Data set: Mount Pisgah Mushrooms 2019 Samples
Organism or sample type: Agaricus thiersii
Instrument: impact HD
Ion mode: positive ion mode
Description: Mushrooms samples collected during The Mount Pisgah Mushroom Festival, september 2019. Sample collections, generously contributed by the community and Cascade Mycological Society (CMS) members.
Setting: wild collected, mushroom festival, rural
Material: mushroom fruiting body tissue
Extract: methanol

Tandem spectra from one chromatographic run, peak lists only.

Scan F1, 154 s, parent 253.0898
84.050,330;110.044,415;120.054,1000;137.023,258;203.053,391;206.100,539;208.094,412;234.097,391;251.162,324;253.091,660

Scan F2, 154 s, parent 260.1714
84.997,1000;86.065,55;120.055,81;135.056,42;144.078,66;163.091,57;180.118,43;191.087,53;201.094,148;260.171,115

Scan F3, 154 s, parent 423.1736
102.009,116;126.029,166;131.039,121;132.023,141;149.051,1000;152.034,114;180.045,301;261.113,131;293.104,566;405.162,385

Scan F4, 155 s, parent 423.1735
102.008,124;126.029,189;131.038,154;132.023,162;149.051,1000;152.034,315;180.045,286;261.112,125;293.104,510;405.162,352

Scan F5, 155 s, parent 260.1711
84.050,82;84.997,1000;86.001,53;86.064,41;120.054,75;129.078,72;144.078,112;145.079,42;201.094,174;260.171,135

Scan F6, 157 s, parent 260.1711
84.997,1000;86.001,52;86.066,39;97.036,45;120.055,60;129.077,32;144.077,86;200.052,42;201.093,124;260.171,117

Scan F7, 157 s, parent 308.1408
81.038,177;85.034,246;91.024,192;105.041,284;107.057,344;109.073,548;123.090,134;133.076,1000;151.088,815;169.100,472

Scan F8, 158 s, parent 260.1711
84.997,1000;86.001,42;144.078,83;201.093,151;211.106,23;260.171,115

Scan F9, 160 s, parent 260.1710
84.997,1000;86.000,50;110.044,34;120.054,33;130.039,36;136.036,59;144.079,91;163.091,49;201.093,167;260.170,143

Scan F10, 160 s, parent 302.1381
70.032,149;84.049,313;86.065,316;116.044,130;120.054,128;132.056,209;142.061,147;143.093,304;144.078,1000;159.069,545

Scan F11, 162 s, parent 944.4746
217.064,58;254.145,31;272.159,72;330.189,62;354.205,45;371.232,835;372.234,137;393.160,39;942.504,31;944.473,1000

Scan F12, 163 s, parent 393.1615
84.013,326;120.969,146;130.024,1000;136.049,132;137.998,185;154.028,205;171.055,86;200.037,87;217.065,214;262.153,301

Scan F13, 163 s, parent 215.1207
67.020,117;91.024,208;93.039,170;95.056,206;109.073,338;119.058,101;137.072,346;154.100,1000;172.111,92;195.072,96

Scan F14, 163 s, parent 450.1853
99.026,343;127.024,118;130.024,641;145.037,1000;153.042,215;177.012,679;177.996,198;181.040,171;195.024,214;199.052,460

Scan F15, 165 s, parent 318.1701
86.065,333;130.040,32;132.056,38;144.057,169;146.036,343;159.069,98;170.039,48;188.051,1000;189.054,109;205.079,104

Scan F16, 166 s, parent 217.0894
83.018,448;95.055,78;99.014,122;101.031,219;111.016,716;113.032,171;119.058,81;127.050,209;155.047,1000;173.060,431

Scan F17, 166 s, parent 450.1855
99.026,350;130.024,769;145.037,1000;153.043,236;177.012,851;177.996,269;181.040,155;195.024,257;199.053,449;288.051,136

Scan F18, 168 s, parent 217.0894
83.018,440;99.015,87;101.031,219;111.016,670;113.032,187;127.049,152;155.047,1000;156.051,104;173.060,406;217.090,75

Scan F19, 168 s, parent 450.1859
99.026,389;120.054,338;130.025,952;145.037,1000;177.012,991;177.995,272;195.024,308;199.053,616;217.090,959;239.072,291

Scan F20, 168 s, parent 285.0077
65.005,35;92.019,733;93.023,35;108.017,1000;109.020,67;110.032,50;129.991,112;155.989,949;156.991,53;197.087,68

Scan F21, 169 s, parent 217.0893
83.018,472;99.015,116;101.030,210;111.016,689;113.032,236;127.050,198;155.047,1000;156.051,68;173.060,497;217.090,71

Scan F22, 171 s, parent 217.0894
83.018,453;95.056,235;101.031,202;109.074,169;111.016,682;113.031,220;127.048,202;137.071,629;155.048,1000;173.060,335

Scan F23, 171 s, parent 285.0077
92.020,543;108.016,588;155.989,497;167.062,221;195.061,164;203.135,153;204.064,411;205.048,712;222.075,1000;223.078,201

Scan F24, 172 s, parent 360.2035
86.065,743;120.054,612;132.076,390;136.036,242;141.078,260;143.094,553;170.039,468;183.094,315;185.078,209;201.105,1000

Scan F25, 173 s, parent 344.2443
72.047,194;86.065,1000;132.077,78;168.153,90;183.128,81;185.144,630;205.115,87;223.128,201;231.154,132;282.169,109

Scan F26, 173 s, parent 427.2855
86.065,644;116.044,504;120.054,413;136.050,323;169.112,814;171.127,362;185.144,1000;197.109,535;213.142,711;371.188,286

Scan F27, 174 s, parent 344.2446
72.048,197;86.065,1000;114.064,118;182.109,164;183.111,159;185.145,339;199.163,114;214.080,102;285.085,116;313.081,96

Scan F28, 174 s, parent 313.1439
86.065,76;103.025,88;120.054,1000;121.058,90;128.045,50;228.086,117;269.116,62;272.125,55;311.134,54;311.178,115

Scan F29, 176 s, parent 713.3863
86.066,566;159.070,492;301.105,546;301.142,948;318.169,708;372.143,771;440.210,420;457.238,622;485.231,1000;598.317,769

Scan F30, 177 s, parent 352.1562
103.026,69;120.054,1000;121.057,96;144.057,45;146.036,251;159.069,115;188.051,846;189.054,89;205.078,90;294.229,67

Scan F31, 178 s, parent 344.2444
70.032,381;86.066,1000;120.054,436;129.076,246;132.077,287;136.048,279;165.070,262;172.114,474;185.144,599;342.189,315

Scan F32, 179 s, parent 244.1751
67.020,103;84.049,1000;86.066,110;88.975,140;102.063,798;109.073,229;130.060,504;145.078,101;159.062,667;163.090,107

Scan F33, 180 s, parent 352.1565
86.066,250;105.041,107;110.043,186;120.054,1000;146.037,208;158.095,242;188.050,355;191.099,117;294.230,157;350.225,126

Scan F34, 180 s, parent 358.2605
86.066,1000;87.068,70;136.036,76;151.060,47;185.078,56;199.161,331;200.166,51;245.171,117;340.142,60;356.214,49

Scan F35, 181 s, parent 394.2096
120.054,170;130.039,137;136.037,148;156.116,562;174.055,415;175.063,177;176.051,159;197.146,1000;198.150,129;239.160,175

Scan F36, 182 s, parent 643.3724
129.077,463;260.183,174;272.110,201;284.112,180;337.141,309;355.153,678;415.213,652;468.241,172;541.296,174;643.372,1000

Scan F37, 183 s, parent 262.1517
102.026,190;120.056,127;136.037,1000;137.022,265;146.037,397;167.086,143;174.035,143;179.087,143;189.096,172;262.151,335

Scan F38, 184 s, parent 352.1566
120.054,150;130.039,212;132.055,293;144.057,242;146.036,201;148.062,133;159.069,1000;170.039,188;176.059,172;288.158,270

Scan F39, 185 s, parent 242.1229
145.052,179;170.050,213;172.065,1000;173.070,103;179.086,106;198.048,829;198.166,217;199.050,96;200.062,129;216.060,459

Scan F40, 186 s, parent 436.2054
127.086,165;130.024,61;159.061,1000;160.065,103;162.000,260;179.028,262;202.107,187;233.043,83;287.130,274;359.154,101

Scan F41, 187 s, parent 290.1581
113.020,170;120.055,295;128.044,219;130.048,438;156.115,379;169.076,696;170.132,1000;182.134,289;244.162,179;278.151,205

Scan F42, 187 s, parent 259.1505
79.022,265;81.038,248;84.014,221;85.008,1000;93.039,234;95.055,407;153.033,328;166.100,395;167.085,251;259.149,389

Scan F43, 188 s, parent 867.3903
159.063,335;179.027,336;202.107,232;287.129,795;288.125,232;305.141,563;359.153,267;425.225,265;434.190,1000;435.193,242

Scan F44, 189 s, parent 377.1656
84.013,74;109.073,44;122.000,188;127.086,147;130.025,58;142.008,64;159.061,1000;160.065,82;188.018,89;248.115,41

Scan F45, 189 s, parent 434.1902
86.066,105;120.054,129;127.086,164;159.061,1000;160.063,106;162.000,264;179.028,228;202.107,178;233.042,105;287.129,265

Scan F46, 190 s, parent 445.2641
93.040,133;127.086,233;159.062,1000;176.018,248;187.125,122;193.045,324;202.107,267;259.152,126;301.146,410;359.155,170

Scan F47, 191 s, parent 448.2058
120.055,63;127.086,72;136.037,102;159.061,273;176.017,55;193.045,91;202.107,48;262.153,55;301.146,115;446.271,1000

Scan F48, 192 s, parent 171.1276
72.012,1000;81.039,30;83.054,328;89.040,207;115.025,29;128.037,48;129.042,22;141.045,22;143.037,74;171.128,233

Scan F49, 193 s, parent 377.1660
86.066,152;122.000,187;137.035,169;151.017,422;156.115,482;158.059,399;159.062,684;185.080,150;197.145,1000;205.110,140

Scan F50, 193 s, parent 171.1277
72.011,1000;73.015,23;83.054,177;89.040,150;128.036,39;129.044,21;171.128,149

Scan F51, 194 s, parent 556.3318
86.065,429;116.043,182;197.109,189;215.122,233;225.106,975;243.118,1000;314.196,291;342.192,875;453.237,429;512.314,314

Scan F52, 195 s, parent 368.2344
100.083,74;126.029,59;150.104,89;196.114,1000;197.118,105;264.131,41;334.226,44;350.225,85;366.235,107;368.234,382

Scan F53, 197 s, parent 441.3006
169.112,412;197.110,250;221.032,161;239.043,674;257.055,1000;258.058,132;268.142,142;275.066,915;439.159,114;439.220,128

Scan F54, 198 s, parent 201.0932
67.020,106;77.006,62;81.038,65;91.024,269;93.040,292;95.056,1000;96.060,70;109.073,305;119.058,134;137.071,159

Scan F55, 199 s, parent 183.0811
67.021,178;79.022,158;81.038,192;91.024,821;93.040,464;95.055,1000;109.072,205;119.059,299;137.072,196;147.057,153

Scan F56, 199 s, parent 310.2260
95.055,35;138.103,1000;139.107,87;154.136,29;292.215,124;293.216,40;310.226,609

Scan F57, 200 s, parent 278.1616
103.025,93;105.041,70;118.038,78;119.046,301;120.054,458;130.040,158;144.057,74;214.141,304;232.153,1000;233.157,155

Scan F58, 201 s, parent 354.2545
120.055,45;182.135,84;216.142,50;228.145,62;272.188,223;290.199,342;291.203,88;336.245,75;352.239,407;354.255,1000

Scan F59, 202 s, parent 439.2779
107.057,346;131.060,340;145.078,377;155.061,373;157.079,394;211.130,337;377.234,403;421.266,507;437.259,637;439.275,1000

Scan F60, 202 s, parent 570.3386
86.065,34;104.078,156;184.053,1000;185.056,51;202.082,42;246.074,25;452.236,64;534.317,53;552.329,68;570.337,102

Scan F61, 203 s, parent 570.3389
86.065,42;104.078,261;184.053,1000;185.057,54;202.082,42;412.202,53;452.236,77;534.317,82;552.328,99;570.338,107

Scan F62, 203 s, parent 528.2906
182.133,290;229.127,1000;269.161,847;277.202,462;293.198,345;351.244,814;352.144,256;354.256,831;363.220,298;392.174,276

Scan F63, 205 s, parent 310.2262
80.018,255;93.040,62;150.079,79;160.090,282;178.102,663;179.105,94;196.114,753;197.117,110;292.214,219;310.226,1000

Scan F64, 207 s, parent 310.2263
120.054,108;138.103,507;264.218,79;272.188,471;273.191,98;290.199,1000;291.202,204;292.215,989;293.218,152;310.226,671

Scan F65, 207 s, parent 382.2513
152.048,311;204.120,111;208.116,89;222.132,616;223.135,89;250.129,193;268.140,1000;269.143,137;364.238,94;382.251,996

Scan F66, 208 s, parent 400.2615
138.103,139;139.087,128;156.116,753;195.166,117;202.125,369;281.173,183;310.226,1000;311.229,188;322.227,222;400.261,80

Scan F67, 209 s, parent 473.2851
143.062,257;161.073,362;171.060,279;175.091,1000;251.127,308;315.185,671;325.169,455;327.185,270;343.181,473;345.197,592

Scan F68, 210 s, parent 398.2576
138.103,294;156.116,231;195.166,191;281.173,290;288.184,87;290.199,169;307.179,155;310.226,1000;311.229,181;322.227,172

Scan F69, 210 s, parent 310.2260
80.018,58;138.104,55;192.119,114;194.135,45;264.218,124;274.203,61;290.201,62;292.215,1000;293.218,195;310.226,598

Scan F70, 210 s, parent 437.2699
251.124,162;263.125,246;264.131,94;276.157,57;306.146,91;345.208,251;346.212,58;362.212,92;377.235,1000;378.239,249

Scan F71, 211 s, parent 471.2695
112.059,109;116.043,190;158.070,412;175.097,384;250.139,106;433.312,399;434.307,160;451.323,1000;452.326,295;469.334,89

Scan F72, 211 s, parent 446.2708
83.054,10;111.053,11;136.037,316;137.039,27;139.087,10;162.055,11;194.100,10;426.244,16;444.257,10;446.271,1000

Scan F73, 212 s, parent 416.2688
113.080,178;140.119,75;156.116,56;181.150,121;200.109,59;226.128,68;251.161,125;269.172,1000;270.176,153;295.190,72

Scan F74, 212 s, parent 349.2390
163.065,81;220.140,391;221.144,55;287.236,34;303.231,93;321.242,22;331.228,314;332.231,69;347.224,28;349.239,1000

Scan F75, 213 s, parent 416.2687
113.080,149;140.119,86;156.115,68;181.150,119;213.179,72;226.127,69;251.161,117;269.172,1000;270.176,162;295.190,82

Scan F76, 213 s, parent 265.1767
149.047,213;175.066,572;176.069,86;179.061,242;189.083,176;218.124,1000;219.129,168;233.149,442;234.152,78;265.177,314

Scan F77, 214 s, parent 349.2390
163.066,66;201.071,57;220.140,183;287.164,110;315.191,71;329.212,108;331.226,153;333.200,82;347.224,1000;349.240,648

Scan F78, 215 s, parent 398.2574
178.102,80;196.114,167;210.131,78;223.164,293;253.176,179;292.215,63;310.226,1000;311.230,176;322.227,151;398.257,55

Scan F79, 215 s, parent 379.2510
163.064,76;203.136,70;232.141,268;233.146,57;264.133,171;292.215,104;293.138,37;347.224,813;348.227,171;379.251,1000

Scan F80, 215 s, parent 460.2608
136.037,1000;139.087,240;141.042,123;157.064,149;175.076,67;182.097,108;200.110,121;208.115,127;226.127,360;313.165,307

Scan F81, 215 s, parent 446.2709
136.037,122;137.039,9;139.087,6;151.088,12;162.055,21;293.198,9;446.271,1000

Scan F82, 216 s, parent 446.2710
136.037,142;137.039,10;139.088,10;151.089,19;162.055,23;293.199,9;429.244,6;443.256,6;444.256,8;446.271,1000

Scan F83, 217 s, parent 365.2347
111.027,104;179.098,209;207.095,1000;208.099,75;289.144,80;306.194,75;347.224,631;348.228,143;349.203,104;365.235,502

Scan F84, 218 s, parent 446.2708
136.037,935;137.040,80;151.089,31;162.054,33;165.070,23;245.174,23;290.198,25;293.202,24;444.255,139;446.271,1000

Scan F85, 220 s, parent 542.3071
220.115,218;220.152,211;229.127,1000;277.203,259;309.099,248;351.244,571;352.142,337;374.167,186;392.176,630;436.230,185

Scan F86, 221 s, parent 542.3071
155.084,125;229.127,1000;277.204,188;309.098,213;334.131,114;351.243,304;352.142,233;352.247,128;496.318,193;540.309,141

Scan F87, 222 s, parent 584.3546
86.065,30;104.078,264;184.053,1000;185.057,54;412.203,196;413.206,43;516.306,51;534.318,109;566.344,45;584.356,155

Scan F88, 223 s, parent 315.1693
107.057,700;119.059,1000;121.074,723;135.055,730;137.034,858;141.030,687;145.078,928;149.073,926;159.095,701;251.146,698

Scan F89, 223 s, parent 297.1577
105.043,455;107.058,511;119.059,521;139.051,695;154.136,941;183.094,412;200.145,1000;201.109,393;209.183,760;227.091,731

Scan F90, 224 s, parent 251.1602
150.056,440;151.061,50;163.064,115;165.044,158;175.066,335;176.072,75;189.082,126;219.132,1000;220.136,174;251.160,281

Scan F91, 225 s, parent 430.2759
118.060,31;136.037,177;137.038,20;193.104,11;212.111,14;256.140,11;260.173,13;329.187,13;332.198,18;430.276,1000

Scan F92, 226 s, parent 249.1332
79.022,51;81.038,170;91.024,48;105.042,40;107.058,41;109.037,165;125.034,51;137.035,1000;138.039,105;151.052,54

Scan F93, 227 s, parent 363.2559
143.062,38;217.153,159;218.157,26;219.132,416;220.136,57;234.157,46;273.219,16;289.143,15;361.242,32;363.256,1000

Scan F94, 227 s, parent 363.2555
143.061,55;217.153,184;218.157,29;219.132,525;220.135,73;231.133,21;234.157,45;273.219,23;361.243,80;363.256,1000

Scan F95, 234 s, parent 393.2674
231.133,51;245.113,31;263.125,1000;264.128,149;278.149,163;279.155,44;321.171,58;361.240,70;393.267,641

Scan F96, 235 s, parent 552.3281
86.066,31;104.078,221;124.974,37;184.053,1000;185.057,54;258.096,29;412.202,40;452.236,20;534.317,62;552.327,106

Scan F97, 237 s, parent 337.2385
93.040,82;100.083,129;107.058,75;138.103,78;150.105,84;152.120,102;167.096,59;276.218,358;294.231,1000;295.234,185

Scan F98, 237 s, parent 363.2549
178.102,64;204.120,376;205.123,58;216.145,99;287.163,187;331.228,1000;332.232,202;333.238,57;361.240,238;363.256,792

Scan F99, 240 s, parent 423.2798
203.136,74;235.165,36;261.145,44;293.138,738;294.141,133;308.212,26;391.253,100;421.268,41;421.298,39;423.280,1000

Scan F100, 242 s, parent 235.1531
81.038,63;93.040,45;105.041,1000;106.045,83;119.059,197;121.074,53;133.076,145;159.095,94;161.110,563;162.113,72
